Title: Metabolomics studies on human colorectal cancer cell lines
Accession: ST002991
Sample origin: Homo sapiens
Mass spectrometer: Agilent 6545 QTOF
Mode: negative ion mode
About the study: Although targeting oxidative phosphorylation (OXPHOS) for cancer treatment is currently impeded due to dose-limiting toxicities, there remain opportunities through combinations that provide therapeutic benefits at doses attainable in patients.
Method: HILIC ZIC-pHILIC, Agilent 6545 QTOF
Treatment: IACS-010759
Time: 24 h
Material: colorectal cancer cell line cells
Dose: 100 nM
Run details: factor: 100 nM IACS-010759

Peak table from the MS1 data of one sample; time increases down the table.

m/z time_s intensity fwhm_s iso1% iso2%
474.310 231 3.3e3 19 - -
340.204 231 2.6e3 21 - -
361.281 231 2.3e3 22 - -
357.226 231 2.2e3 5 - -
365.161 231 2.1e3 5 - -
253.144 232 9.8e3 26 - -
209.112 232 6.3e3 16 - -
560.898 232 4.5e3 22 - -
740.527 232 3.1e3 5 - -
314.166 232 2.2e3 36 - -
479.322 232 2.0e3 5 - -
623.183 232 2.0e3 6 - -
267.122 232 2.9e3 9 - -
113.060 232 2.5e3 13 - -
316.213 232 2.4e3 8 - -
342.225 232 2.1e3 5 - -
433.066 234 2.0e3 7 - -
888.601 234 3.2e3 8 - -
437.276 234 2.2e3 16 - -
1044.932 234 2.0e3 18 - -
283.153 235 3.4e3 57 - -
430.972 235 3.3e3 91 - -
252.014 235 2.2e3 5 - -
277.143 235 2.1e3 7 - -
345.216 236 3.8e3 3 - -
599.319 236 2.7e3 48 - -
480.970 236 2.4e3 64 - -
345.191 236 7.0e3 32 28 -
272.186 236 6.1e3 28 - -
462.323 236 3.0e3 4 - -
226.181 236 2.8e3 37 - -
236.124 236 2.6e3 17 - -
495.246 236 2.6e3 6 - -
307.190 236 2.2e3 5 - -
239.159 237 6.4e3 42 - -
256.191 237 5.1e3 20 - -
297.170 237 4.4e3 6 - -
418.099 237 4.0e3 9 - -
272.205 237 3.3e3 25 - -
257.173 237 2.6e3 7 - -
305.173 237 2.1e3 31 - -
297.152 238 6.8e3 6 - -
286.203 238 3.2e3 31 - -
299.219 238 3.1e3 27 - -
240.156 238 3.0e3 8 - -
313.166 238 7.4e3 44 - -
303.155 238 2.4e3 18 - -
173.118 239 8.4e3 22 - -
245.139 239 4.1e3 39 - -
271.151 239 3.5e3 9 - -
203.146 239 2.7e3 28 - -
380.999 239 2.5e3 17 - -
203.129 240 4.8e3 32 - -
331.000 240 3.2e3 36 - -
644.986 240 3.0e3 7 - -
285.168 240 2.8e3 21 - -
319.188 240 2.2e3 7 - -
444.973 241 9.2e3 111 - -
302.197 241 3.1e3 23 - -
845.572 241 2.7e3 34 - -
247.453 242 4.5e3 7 - -
173.134 242 4.2e3 26 - -
240.160 242 3.2e3 39 - -
301.165 242 2.8e3 10 - -
262.141 242 2.3e3 6 - -
215.128 242 2.2e3 14 - -
120.053 242 5.3e3 26 - -
269.173 242 3.7e3 9 - -
250.979 242 2.9e3 11 - -
301.163 242 2.6e3 15 - -
435.251 242 2.5e3 35 - -
300.182 242 2.3e3 9 - -
283.211 242 2.1e3 5 - -
286.167 242 2.1e3 26 - -
582.341 243 8.6e3 40 - -
744.953 243 4.4e3 107 - -
225.169 243 3.1e3 9 - -
317.178 243 2.1e3 10 - -
270.141 243 2.1e3 14 - -
227.147 243 2.0e3 27 - -
297.153 244 4.7e3 6 - -
337.198 244 3.6e3 11 - -
337.165 244 3.6e3 45 - -
444.996 244 4.4e3 15 - -
394.998 244 4.2e3 9 - -
584.356 244 3.4e3 45 - -
291.160 244 2.6e3 24 - -
231.159 244 2.2e3 24 - -
478.318 245 7.5e3 34 - -
556.326 245 7.1e3 41 33 -
462.299 245 5.7e3 39 45 -
452.278 245 5.6e3 32 - -
247.461 245 4.3e3 5 - -
129.055 245 2.3e3 11 - -
313.234 245 2.2e3 15 - -
199.115 245 2.1e3 5 - -
229.108 245 2.1e3 15 - -
359.230 245 2.0e3 3 - -
480.309 246 6.8e3 43 - -
554.309 246 4.3e3 39 - -
